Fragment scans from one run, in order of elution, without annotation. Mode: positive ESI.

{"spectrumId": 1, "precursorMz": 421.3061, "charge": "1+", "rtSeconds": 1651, "peak_mz": [404.205,403.491,385.450,376.330,363.329,361.252,358.394,325.079,279.180,193.155], "rel": [0.15,0.68,0.04,1.00,0.04,0.11,0.10,0.03,0.04,0.10]}

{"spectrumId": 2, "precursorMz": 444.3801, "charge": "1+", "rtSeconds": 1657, "peak_mz": [429.224,427.288,426.384,399.385,388.357,385.255,381.396,371.162,358.951,176.982], "rel": [1.00,0.20,0.30,0.28,0.10,0.17,0.14,0.11,0.11,0.24]}

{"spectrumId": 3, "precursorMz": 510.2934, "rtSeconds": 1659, "peak_mz": [493.495,492.511,450.319,449.315,427.469,426.415,384.379,371.208,321.380,167.909], "rel": [0.05,0.07,0.09,1.00,0.01,0.08,0.05,0.01,0.01,0.08]}

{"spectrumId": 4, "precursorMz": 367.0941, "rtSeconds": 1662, "peak_mz": [349.383,340.173,331.404,311.192,309.029,307.322,207.189,191.210,123.072,109.125], "rel": [0.61,0.27,0.11,0.06,1.00,0.18,0.07,0.06,0.07,0.07]}

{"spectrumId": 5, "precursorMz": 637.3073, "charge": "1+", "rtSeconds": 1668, "peak_mz": [637.305,581.235,525.174,469.118,449.148,393.086,353.187,337.024,260.993,147.117], "rel": [1.00,0.06,0.06,0.04,0.06,0.56,0.08,0.29,0.07,0.12]}

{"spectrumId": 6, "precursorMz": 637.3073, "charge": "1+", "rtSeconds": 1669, "peak_mz": [629.096,619.487,581.336,525.324,502.921,494.470,469.211,393.190,353.274,337.095], "rel": [1.00,0.04,0.46,0.04,0.12,0.03,0.03,0.10,0.03,0.03]}

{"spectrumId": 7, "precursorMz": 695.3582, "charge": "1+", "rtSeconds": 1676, "peak_mz": [677.663,651.061,639.495,635.291,611.104,610.282,594.529,577.379,571.478,509.863], "rel": [0.81,0.36,1.00,0.39,0.52,0.80,0.89,0.41,0.73,0.52]}

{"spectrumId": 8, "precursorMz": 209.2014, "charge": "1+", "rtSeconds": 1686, "peak_mz": [191.194,182.190,168.070,165.071,153.015,151.153,149.110,139.116,131.005,97.118], "rel": [1.00,0.12,0.09,0.16,0.25,0.11,0.24,0.13,0.05,0.05]}

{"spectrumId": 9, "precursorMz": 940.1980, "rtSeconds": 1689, "peak_mz": [923.178,921.898,896.650,880.654,853.797,824.788,584.230,566.382,565.733,339.974], "rel": [0.10,0.08,0.08,0.08,0.08,0.06,0.65,1.00,0.08,0.19]}

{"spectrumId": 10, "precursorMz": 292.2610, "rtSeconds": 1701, "peak_mz": [292.261,267.893,234.916,128.953,95.065], "rel": [1.00,0.02,0.02,0.14,0.01]}

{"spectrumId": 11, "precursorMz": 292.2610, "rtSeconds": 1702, "peak_mz": [274.202,250.125,246.216,236.251,233.187,207.059,191.173,177.226,149.165,95.040], "rel": [0.80,0.62,0.38,0.56,1.00,0.65,0.75,0.63,0.49,0.46]}

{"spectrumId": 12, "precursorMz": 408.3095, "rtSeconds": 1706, "peak_mz": [391.284,390.357,363.235,362.341,305.310,273.201,266.086,250.152,221.133,135.912], "rel": [0.57,0.43,0.38,0.58,0.30,0.83,0.41,0.46,0.49,1.00]}

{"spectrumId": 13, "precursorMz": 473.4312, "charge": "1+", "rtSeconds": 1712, "peak_mz": [456.477,455.398,417.456,415.433,413.484,388.181,347.252,320.380,315.357,279.192], "rel": [0.38,1.00,0.40,0.12,0.18,0.11,0.10,0.14,0.14,0.09]}

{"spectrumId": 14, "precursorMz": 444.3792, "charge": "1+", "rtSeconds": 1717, "peak_mz": [427.208,426.384,399.346,384.267,351.675,342.318,291.363,285.260,257.248,215.094], "rel": [0.37,1.00,0.34,0.41,0.16,0.22,0.26,0.24,0.67,0.15]}

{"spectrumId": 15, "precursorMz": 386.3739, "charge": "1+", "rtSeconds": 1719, "peak_mz": [369.402,368.437,341.365,331.315,330.367,327.181,326.284,312.331,297.307,263.245], "rel": [0.81,1.00,0.32,0.27,0.22,0.12,0.26,0.13,0.23,0.19]}

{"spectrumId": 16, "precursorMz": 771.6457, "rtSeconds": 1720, "peak_mz": [763.605,753.787,713.756,712.707,711.572,686.536,649.017,443.425,244.158,184.133], "rel": [0.12,0.44,0.20,1.00,0.30,0.11,0.13,0.10,0.15,0.24]}

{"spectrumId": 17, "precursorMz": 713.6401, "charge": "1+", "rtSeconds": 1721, "peak_mz": [696.517,695.623,678.998,655.518,654.361,653.463,628.586,615.626,532.386,328.302], "rel": [0.19,0.30,0.14,0.16,0.21,0.11,0.14,0.12,0.13,1.00]}

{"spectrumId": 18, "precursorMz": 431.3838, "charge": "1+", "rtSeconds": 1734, "peak_mz": [311.329,244.201,228.204,227.174,226.189,209.157,198.181,181.132,173.099,163.147], "rel": [0.12,1.00,0.66,0.16,0.09,0.13,0.13,0.11,0.22,0.14]}

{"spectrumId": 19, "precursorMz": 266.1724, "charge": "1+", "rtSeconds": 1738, "peak_mz": [266.172,249.163,248.218,247.287,220.220,192.193,152.045,150.196,149.081,111.088], "rel": [0.23,0.07,1.00,0.30,0.06,0.06,0.07,0.04,0.06,0.06]}

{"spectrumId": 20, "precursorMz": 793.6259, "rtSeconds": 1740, "peak_mz": [776.716,757.688,735.616,708.815,706.495,670.033,608.701,607.726,408.485,184.104], "rel": [0.40,0.23,1.00,0.36,0.26,0.31,0.51,0.22,0.20,0.48]}

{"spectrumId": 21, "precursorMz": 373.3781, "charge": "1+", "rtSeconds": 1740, "peak_mz": [373.381,371.271,333.250,326.342,304.794,128.954,119.979,114.007], "rel": [1.00,0.56,0.36,0.39,0.30,0.50,0.26,0.30]}

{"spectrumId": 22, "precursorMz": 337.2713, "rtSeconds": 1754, "peak_mz": [320.261,319.294,307.360,301.274,291.245,281.256,279.161,207.218,205.178,193.169], "rel": [0.15,1.00,0.70,0.21,0.14,0.13,0.11,0.11,0.12,0.13]}

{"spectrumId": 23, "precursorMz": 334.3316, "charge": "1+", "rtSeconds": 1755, "peak_mz": [317.346,264.227,250.212,238.219,236.284,224.264,222.218,210.194,156.123,123.134], "rel": [1.00,0.10,0.09,0.16,0.06,0.12,0.04,0.09,0.07,0.04]}

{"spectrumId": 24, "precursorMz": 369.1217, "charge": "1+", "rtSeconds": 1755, "peak_mz": [369.127,341.361,340.357,326.341,299.062,281.051,225.044,167.055,149.045,147.066], "rel": [0.06,0.22,0.52,0.05,0.45,0.53,0.05,0.17,1.00,0.20]}

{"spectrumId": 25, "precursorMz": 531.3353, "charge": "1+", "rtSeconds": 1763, "peak_mz": [475.261,446.849,441.255,419.190,361.270,309.161,271.255,186.066,128.953,117.871], "rel": [1.00,0.06,0.12,0.10,0.12,0.17,0.04,0.04,0.07,0.05]}

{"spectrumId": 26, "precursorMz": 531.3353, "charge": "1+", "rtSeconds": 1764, "peak_mz": [522.616,514.287,513.428,486.438,475.289,472.370,471.349,463.365,401.324,361.374], "rel": [0.06,0.04,0.14,0.03,1.00,0.03,0.06,0.03,0.03,0.03]}

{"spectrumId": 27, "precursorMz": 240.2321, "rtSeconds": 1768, "peak_mz": [240.234,223.086,222.193,205.240,182.235,181.075,180.223,137.166,100.126,86.071], "rel": [0.21,0.46,1.00,0.17,0.15,0.63,0.20,0.17,0.16,0.34]}

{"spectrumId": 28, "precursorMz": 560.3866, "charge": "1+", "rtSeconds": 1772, "peak_mz": [543.427,542.363,525.332,515.257,514.551,500.200,498.205,497.450,479.231,475.192], "rel": [0.71,1.00,0.22,0.14,0.12,0.20,0.09,0.45,0.11,0.21]}

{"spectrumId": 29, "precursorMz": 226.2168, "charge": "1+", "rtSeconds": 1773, "peak_mz": [209.146,208.126,191.146,180.173,173.079,167.178,166.096,136.072,100.125,86.094], "rel": [0.43,1.00,0.13,0.13,0.25,0.43,0.45,0.18,0.24,0.45]}

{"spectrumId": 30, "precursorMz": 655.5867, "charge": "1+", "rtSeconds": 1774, "peak_mz": [638.548,637.656,611.570,610.696,597.650,595.564,570.671,524.735,509.728,311.363], "rel": [1.00,0.25,0.09,0.12,0.12,0.08,0.07,0.07,0.06,0.21]}

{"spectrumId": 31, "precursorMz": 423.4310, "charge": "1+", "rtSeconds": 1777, "peak_mz": [406.496,405.356,378.377,377.424,367.307,363.290,350.328,349.407,141.058,140.038], "rel": [0.08,0.57,0.10,0.10,0.05,0.06,0.04,0.16,0.05,1.00]}

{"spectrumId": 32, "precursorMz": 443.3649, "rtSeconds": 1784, "peak_mz": [427.456,426.451,425.373,398.485,390.237,387.374,385.354,383.310,317.270,300.326], "rel": [0.33,1.00,0.70,0.15,0.10,0.20,0.11,0.21,0.26,0.11]}

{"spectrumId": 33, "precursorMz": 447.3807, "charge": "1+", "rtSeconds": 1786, "peak_mz": [430.952,429.475,411.488,389.186,387.273,329.095,289.024,227.245,141.129,85.094], "rel": [0.54,1.00,0.12,0.15,0.11,0.13,0.60,0.14,0.47,0.14]}

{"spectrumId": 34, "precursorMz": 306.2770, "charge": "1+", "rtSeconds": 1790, "peak_mz": [289.262,280.937,270.254,253.134,252.190,251.103,248.154,247.210,246.218,166.170], "rel": [0.80,0.31,0.57,0.29,0.34,0.80,0.48,0.30,0.39,1.00]}

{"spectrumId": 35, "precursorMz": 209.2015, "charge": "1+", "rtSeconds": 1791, "peak_mz": [191.150,182.212,181.166,167.033,153.191,149.184,139.162,135.151,133.061,111.079], "rel": [1.00,0.21,0.08,0.21,0.10,0.21,0.13,0.28,0.09,0.09]}

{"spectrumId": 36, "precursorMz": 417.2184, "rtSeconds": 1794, "peak_mz": [417.219,363.170,361.156,342.229,319.109,305.093,274.910,257.783,193.838,128.953], "rel": [1.00,0.08,0.88,0.03,0.11,0.17,0.04,0.04,0.04,0.10]}

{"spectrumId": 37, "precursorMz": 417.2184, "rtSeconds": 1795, "peak_mz": [399.425,381.425,375.422,363.301,361.197,359.367,333.066,319.188,305.117,297.225], "rel": [0.49,0.06,0.12,0.14,1.00,0.06,0.07,0.10,0.05,0.06]}

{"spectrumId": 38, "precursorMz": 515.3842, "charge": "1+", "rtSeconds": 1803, "peak_mz": [506.755,498.452,497.524,474.467,461.509,459.374,457.352,455.379,431.109,430.254], "rel": [0.21,0.35,1.00,0.17,0.12,0.18,0.22,0.14,0.27,0.16]}

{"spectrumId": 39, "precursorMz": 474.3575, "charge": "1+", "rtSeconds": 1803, "peak_mz": [419.226,363.162,362.160,196.141,195.138,167.143,151.147,149.132,139.075,109.101], "rel": [0.11,0.06,0.03,0.65,1.00,0.03,0.04,0.04,0.04,0.04]}

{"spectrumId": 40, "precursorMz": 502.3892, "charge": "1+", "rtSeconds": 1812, "peak_mz": [494.203,486.314,485.446,484.576,467.458,459.118,457.459,416.869,363.423,292.254], "rel": [0.20,0.16,1.00,0.42,0.48,0.20,0.65,0.23,0.18,0.21]}

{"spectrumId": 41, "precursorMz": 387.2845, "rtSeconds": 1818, "peak_mz": [385.275,370.316,369.299,368.429,343.345,341.331,329.282,326.307,261.196,233.146], "rel": [0.24,0.33,1.00,0.15,0.27,0.20,0.17,0.16,0.15,0.17]}

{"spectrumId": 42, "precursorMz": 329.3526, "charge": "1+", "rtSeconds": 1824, "peak_mz": [311.164,273.112,226.887,217.049,209.095,174.992,157.178,156.174,128.955,98.984], "rel": [0.30,0.74,0.16,0.21,0.13,0.17,0.12,0.13,0.10,1.00]}

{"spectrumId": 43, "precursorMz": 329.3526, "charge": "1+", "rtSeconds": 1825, "peak_mz": [312.275,311.311,301.373,274.256,273.271,255.178,253.070,250.980,245.131,217.120], "rel": [0.23,0.72,0.25,0.11,0.61,0.12,1.00,0.50,0.13,0.24]}

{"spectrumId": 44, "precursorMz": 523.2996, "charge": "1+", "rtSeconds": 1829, "peak_mz": [505.542,445.334,401.266,325.247,309.219,297.182,247.172,221.143,193.065,117.018], "rel": [0.04,0.02,1.00,0.39,0.09,0.03,0.02,0.09,0.08,0.12]}

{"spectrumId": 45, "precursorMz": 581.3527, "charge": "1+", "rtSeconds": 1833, "peak_mz": [564.587,563.682,563.024,536.421,527.682,525.337,523.409,521.613,519.444,451.405], "rel": [1.00,0.54,0.28,0.26,0.21,0.39,0.34,0.30,0.20,0.23]}

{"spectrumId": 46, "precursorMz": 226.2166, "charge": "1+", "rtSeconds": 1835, "peak_mz": [209.157,208.149,191.120,180.191,168.106,167.144,166.093,155.165,124.974,86.121], "rel": [1.00,0.62,0.18,0.23,0.18,0.47,0.30,0.14,0.14,0.48]}

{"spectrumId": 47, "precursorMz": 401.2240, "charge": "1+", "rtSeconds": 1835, "peak_mz": [401.224,346.165,345.161,313.301,312.298,311.294,290.100,289.099,283.263,128.954], "rel": [1.00,0.38,0.30,0.08,0.32,0.10,0.02,0.02,0.12,0.02]}

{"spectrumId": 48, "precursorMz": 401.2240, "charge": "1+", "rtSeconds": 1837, "peak_mz": [385.330,384.411,347.175,346.239,345.269,317.154,312.342,311.375,283.307,244.158], "rel": [0.18,0.40,0.15,0.80,0.65,0.05,1.00,0.34,0.36,0.05]}

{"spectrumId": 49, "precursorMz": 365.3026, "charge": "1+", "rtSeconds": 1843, "peak_mz": [348.338,347.320,329.407,321.812,307.342,305.336,253.207,165.118,123.075,109.144], "rel": [0.08,1.00,0.21,0.06,0.18,0.17,0.06,0.06,0.11,0.15]}

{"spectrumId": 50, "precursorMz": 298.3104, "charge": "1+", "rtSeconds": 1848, "peak_mz": [281.257,280.280,263.233,262.214,256.207,255.165,239.281,235.086,206.934,140.988], "rel": [0.57,1.00,0.18,0.39,0.21,0.21,0.21,0.15,0.31,0.14]}

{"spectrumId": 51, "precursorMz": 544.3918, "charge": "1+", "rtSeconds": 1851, "peak_mz": [527.428,526.433,509.299,498.337,486.339,484.319,471.486,460.149,457.261,227.171], "rel": [0.46,1.00,0.28,0.17,0.12,0.30,0.17,0.13,0.15,0.12]}

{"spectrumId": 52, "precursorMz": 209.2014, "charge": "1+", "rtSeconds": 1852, "peak_mz": [192.201,191.174,168.065,167.152,153.125,137.056,133.046,111.086,103.089,97.122], "rel": [0.06,1.00,0.08,0.09,0.09,0.07,0.04,0.10,0.07,0.05]}

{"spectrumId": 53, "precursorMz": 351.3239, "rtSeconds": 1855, "peak_mz": [351.323,334.950,268.894,165.165,155.106,137.133,128.954,123.117,109.101,95.085], "rel": [1.00,0.03,0.03,0.05,0.04,0.05,0.05,0.09,0.09,0.09]}

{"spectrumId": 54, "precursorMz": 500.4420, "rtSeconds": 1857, "peak_mz": [491.547,484.317,483.501,482.367,458.557,455.256,442.278,440.681,415.078,235.159], "rel": [0.15,0.14,1.00,0.89,0.22,0.35,0.16,0.14,0.60,0.14]}

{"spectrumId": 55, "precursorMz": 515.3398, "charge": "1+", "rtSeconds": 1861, "peak_mz": [498.348,497.527,496.894,470.364,459.382,457.497,455.280,430.522,417.744,383.279], "rel": [0.78,0.85,0.20,0.16,1.00,0.20,0.33,0.29,0.23,0.17]}

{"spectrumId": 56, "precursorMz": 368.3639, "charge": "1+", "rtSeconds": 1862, "peak_mz": [350.413,336.708,333.391,326.326,322.400,309.372,295.341,294.347,222.244,192.177], "rel": [1.00,0.07,0.06,0.15,0.09,0.12,0.22,0.07,0.06,0.10]}

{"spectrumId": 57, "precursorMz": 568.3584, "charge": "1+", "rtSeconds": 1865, "peak_mz": [551.411,550.402,525.247,523.347,510.561,509.655,508.430,505.392,484.023,483.240], "rel": [0.42,0.28,0.04,1.00,0.06,0.05,0.04,0.09,0.05,0.08]}

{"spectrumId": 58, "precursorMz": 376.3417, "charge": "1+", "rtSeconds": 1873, "peak_mz": [373.963,302.186,293.186,292.202,290.775,273.290,251.173,182.776,181.022,128.954], "rel": [0.16,1.00,0.67,0.27,0.16,0.17,0.17,0.16,0.16,0.45]}

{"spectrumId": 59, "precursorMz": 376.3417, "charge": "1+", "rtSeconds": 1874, "peak_mz": [359.266,358.345,348.101,341.248,314.311,291.967,290.878,247.169,219.218,156.128], "rel": [1.00,0.41,0.06,0.06,0.07,0.06,0.06,0.05,0.06,0.06]}

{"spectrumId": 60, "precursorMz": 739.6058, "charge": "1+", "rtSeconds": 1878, "peak_mz": [721.698,681.582,680.630,679.490,665.750,655.131,621.417,619.789,530.857,399.447], "rel": [0.62,0.75,0.46,0.47,1.00,0.34,0.27,0.35,0.39,0.77]}

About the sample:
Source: Homo sapiens
Instrument: LTQ Orbitrap Velos
Study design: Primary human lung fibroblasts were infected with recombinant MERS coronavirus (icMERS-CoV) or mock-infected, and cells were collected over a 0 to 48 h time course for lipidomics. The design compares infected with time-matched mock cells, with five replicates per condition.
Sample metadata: time: 36 h; method: lipidomics LC-MS/MS, positive mode, HSS T3, LTQ Orbitrap Velos; material: primary lung fibroblasts; treatment: mock infection (no virus)
Data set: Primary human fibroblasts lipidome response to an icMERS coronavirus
